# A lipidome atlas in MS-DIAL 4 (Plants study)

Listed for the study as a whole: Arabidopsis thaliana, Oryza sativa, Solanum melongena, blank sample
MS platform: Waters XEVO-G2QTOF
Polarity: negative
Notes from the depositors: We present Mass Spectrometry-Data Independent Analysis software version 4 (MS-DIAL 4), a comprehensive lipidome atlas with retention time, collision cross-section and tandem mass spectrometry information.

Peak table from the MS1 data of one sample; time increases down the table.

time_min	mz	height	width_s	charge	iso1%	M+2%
0.06	106.039	4.7e2	2	-	-	-
0.06	146.962	3.9e2	2	-	-	-
0.07	255.825	5.9e2	2	-	-	-
0.07	110.038	2.6e2	6	-	-	-
0.07	144.922	5.7e2	2	-	-	-
0.08	144.927	6.4e2	2	-	-	-
0.09	148.050	3.4e2	3	-	-	-
0.09	101.942	2.7e2	2	-	-	-
0.09	145.929	2.6e2	4	-	-	-
0.10	187.858	4.3e2	2	-	-	-
0.10	146.939	5.5e2	2	-	-	-
0.10	144.885	3.9e2	2	-	-	-
0.10	174.956	3.1e2	2	-	-	-
0.10	195.809	2.5e2	3	-	-	-
0.10	124.051	5.0e2	4	-	-	-
0.11	341.054	4.0e2	3	-	-	-
0.11	339.918	2.5e2	3	-	-	-
0.12	207.835	3.4e2	3	-	-	-
0.13	205.840	4.0e2	7	-	-	-
0.13	303.941	3.9e2	6	-	-	-
0.13	123.056	3.2e2	3	-	-	-
0.13	231.929	3.9e2	3	-	-	-
0.13	256.953	5.0e2	5	-	-	-
0.13	322.713	3.5e2	4	-	-	-
0.13	144.883	3.3e2	4	-	-	-
0.13	217.852	3.2e2	2	-	-	-
0.13	135.905	2.6e2	5	-	-	-
0.14	116.929	5.1e2	1	-	-	-
0.14	255.827	3.7e2	2	-	-	-
0.14	197.806	3.8e2	2	-	-	-
0.14	190.928	2.6e2	4	-	-	-
0.15	320.716	5.2e2	5	-	-	-
0.15	146.940	4.8e2	3	-	-	-
0.15	217.867	4.7e2	1	-	-	-
0.15	189.860	4.3e2	1	-	-	-
0.15	101.936	3.5e2	2	-	-	-
0.15	199.803	3.0e2	3	-	-	-
0.15	215.870	5.3e2	3	-	-	-
0.15	341.050	3.8e2	2	-	-	-
0.15	127.871	3.2e2	5	-	-	-
0.16	162.843	4.1e2	2	-	-	-
0.16	255.822	5.5e2	2	-	-	-
0.16	187.863	4.1e2	4	-	-	-
0.17	142.884	2.9e2	3	-	-	-
0.17	239.948	2.7e2	2	-	-	-
0.17	174.955	2.5e2	3	-	-	-
0.18	261.886	7.2e2	2	-	-	-
0.18	249.978	3.9e2	3	-	-	-
0.18	178.977	4.9e2	5	-	-	-
0.18	214.881	3.8e2	3	-	-	-
0.18	210.951	5.6e2	2	-	-	-
0.18	229.878	4.2e2	5	-	-	-
0.18	207.835	4.0e2	2	-	-	-
0.18	136.052	3.5e2	3	-	-	-
0.19	257.821	4.0e2	2	-	-	-
0.19	106.040	3.5e2	2	-	-	-
0.20	255.818	6.3e2	2	-	-	-
0.20	144.925	5.3e2	3	-	-	-
0.20	125.035	3.1e2	7	-	-	-
0.21	220.846	3.1e2	1	-	-	-
0.21	190.926	2.6e2	3	-	-	-
0.21	210.948	3.7e2	1	-	-	-
0.22	129.937	2.6e2	2	-	-	-
0.22	144.921	4.0e2	1	-	-	-
0.24	425.072	4.9e2	6	-	-	-
0.25	559.112	2.8e2	5	-	-	-
0.26	461.114	7.2e2	6	-	-	-
0.26	593.159	5.5e2	8	-	-	-
0.26	837.243	5.1e2	6	-	-	-
0.26	101.023	3.1e2	6	-	-	-
0.27	385.114	6.2e2	7	-	-	-
0.27	665.139	5.4e2	4	-	-	-
0.27	111.009	3.9e2	6	-	-	-
0.30	415.197	5.6e2	5	-	-	-
0.30	557.291	4.9e2	6	-	-	-
0.30	771.210	2.6e2	7	-	-	-
0.32	136.053	3.6e2	6	-	-	-
0.34	813.200	6.6e2	4	-	-	-
0.34	144.925	4.7e2	6	-	-	-
0.34	651.107	2.9e2	4	-	-	-
0.35	523.118	5.4e2	3	-	-	-
0.35	454.941	3.1e2	2	-	-	-
0.35	300.054	2.8e2	4	-	-	-
0.36	727.242	4.8e2	7	-	-	-
0.36	1017.267	3.3e2	6	-	-	-
0.36	700.182	2.9e2	8	-	-	-
0.36	146.939	2.8e2	5	-	-	-
0.37	163.042	5.4e2	5	-	-	-
0.37	328.065	4.3e2	5	-	-	-
0.37	685.127	3.3e2	4	-	-	-
0.38	465.081	3.3e2	5	-	-	-
0.38	701.190	3.2e2	10	-	-	-
0.39	256.954	6.2e2	4	-	-	-
0.39	219.844	5.9e2	4	-	-	-
0.39	299.006	3.4e2	6	-	-	-
0.39	257.817	3.4e2	2	-	-	-
0.39	221.842	3.9e2	3	-	-	-
0.39	231.928	2.9e2	4	-	-	-
0.40	163.038	5.8e2	5	-	-	-
0.40	509.963	3.0e2	3	-	-	-
0.41	190.928	7.0e2	4	-	-	-
0.41	323.999	3.3e2	3	-	-	-
0.42	229.877	4.2e2	3	-	-	-
0.42	145.930	2.9e2	2	-	-	-
0.43	190.926	4.2e2	4	-	-	-
0.43	144.879	3.5e2	2	-	-	-
0.43	210.951	5.6e2	7	-	-	-
0.43	215.872	4.9e2	2	-	-	-
0.43	102.952	3.3e2	5	-	-	-
0.43	229.874	4.4e2	4	-	-	-
0.43	135.902	3.6e2	2	-	-	-
0.43	160.840	2.9e2	2	-	-	-
0.43	657.126	2.9e2	2	-	-	-
0.43	102.948	2.8e2	6	-	-	-
0.44	187.861	4.3e2	2	-	-	-
0.44	189.857	4.3e2	2	-	-	-
0.44	231.931	3.1e2	4	-	-	-
0.44	124.051	2.5e2	2	-	-	-
0.44	221.846	6.0e2	2	-	-	-
0.44	257.821	4.4e2	1	-	-	-
0.44	182.839	2.7e2	6	-	-	-
0.45	215.868	3.2e2	5	-	-	-
0.45	217.872	3.1e2	2	-	-	-
0.45	263.891	2.8e2	3	-	-	-
0.46	320.712	3.5e2	5	-	-	-
0.46	107.024	3.1e2	5	-	-	-
0.46	127.869	3.0e2	4	-	-	-
0.46	256.952	7.2e2	5	-	-	-
0.46	261.891	5.0e2	3	-	-	-
0.46	543.324	4.3e2	3	-	-	-
0.47	145.925	3.7e2	3	-	-	-
0.47	116.926	2.8e2	2	-	-	-
0.47	137.013	2.6e2	2	-	-	-
0.47	255.820	4.3e2	2	-	-	-
0.48	324.713	4.7e2	2	-	-	-
0.48	129.935	3.0e2	4	-	-	-
0.48	205.842	3.3e2	2	-	-	-
0.48	187.942	2.8e2	10	-	-	-
0.48	299.000	2.6e2	2	-	-	-
0.49	197.808	3.1e2	3	-	-	-
0.50	123.053	2.6e2	3	-	-	-
0.50	144.878	3.3e2	3	-	-	-
0.50	543.314	2.7e2	3	-	-	-
0.51	146.939	2.8e2	4	-	-	-
0.52	127.053	2.6e2	5	-	-	-
0.53	123.056	2.5e2	5	-	-	-
0.54	319.190	4.0e2	2	-	-	-
0.54	127.871	2.7e2	2	-	-	-
0.55	210.950	6.0e2	5	-	-	-
0.55	142.883	4.3e2	4	-	-	-
0.55	303.942	3.5e2	8	-	-	-
0.55	339.915	3.1e2	3	-	-	-
0.55	259.820	2.9e2	2	-	-	-
0.55	223.844	2.8e2	2	-	-	-
0.55	319.196	4.1e2	2	-	-	-
0.55	341.051	3.7e2	3	-	-	-
0.55	322.707	3.0e2	2	-	-	-
0.56	225.808	3.4e2	2	-	-	-
0.56	197.806	3.2e2	3	-	-	-
0.57	129.933	3.5e2	2	-	-	-
0.58	320.717	5.0e2	2	-	-	-
0.58	229.872	4.2e2	3	-	-	-
0.58	239.905	3.2e2	2	-	-	-
0.58	125.873	3.8e2	7	-	-	-
0.58	127.870	3.3e2	3	-	-	-
0.58	144.880	3.1e2	3	-	-	-
0.59	101.934	4.3e2	5	-	-	-
0.59	215.872	2.8e2	3	-	-	-
0.59	145.935	2.7e2	2	-	-	-
0.60	136.050	2.9e2	1	-	-	-
0.60	249.983	2.6e2	1	-	-	-
0.61	303.938	3.7e2	2	-	-	-
0.61	146.936	3.3e2	2	-	-	-
0.61	142.883	2.9e2	2	-	-	-
0.61	125.872	4.9e2	2	-	-	-
0.61	223.841	2.7e2	6	-	-	-
0.62	207.835	4.4e2	3	-	-	-
0.62	205.840	5.1e2	1	-	-	-
0.62	341.914	2.6e2	8	-	-	-
0.63	257.821	6.2e2	5	-	-	-
0.63	339.920	3.3e2	2	-	-	-
0.63	144.878	2.5e2	2	-	-	-
0.64	206.975	5.9e2	6	-	-	-
0.64	106.042	3.4e2	8	-	-	-
0.64	161.848	2.6e2	3	-	-	-
0.64	298.999	2.5e2	3	-	-	-
0.64	178.976	5.3e2	2	-	-	-
0.64	125.870	3.8e2	4	-	-	-
0.64	187.942	3.0e2	6	-	-	-
0.64	124.051	2.6e2	5	-	-	-
0.65	210.949	6.4e2	4	-	-	-
0.65	162.839	4.0e2	2	-	-	-
0.65	187.861	3.7e2	4	-	-	-
0.65	102.948	2.7e2	3	-	-	-
0.65	199.805	2.6e2	2	-	-	-
0.66	125.874	4.4e2	2	-	-	-
0.66	261.893	3.8e2	3	-	-	-
0.67	320.713	3.9e2	4	-	-	-
0.67	123.057	3.4e2	3	-	-	-
0.67	305.936	3.0e2	6	-	-	-
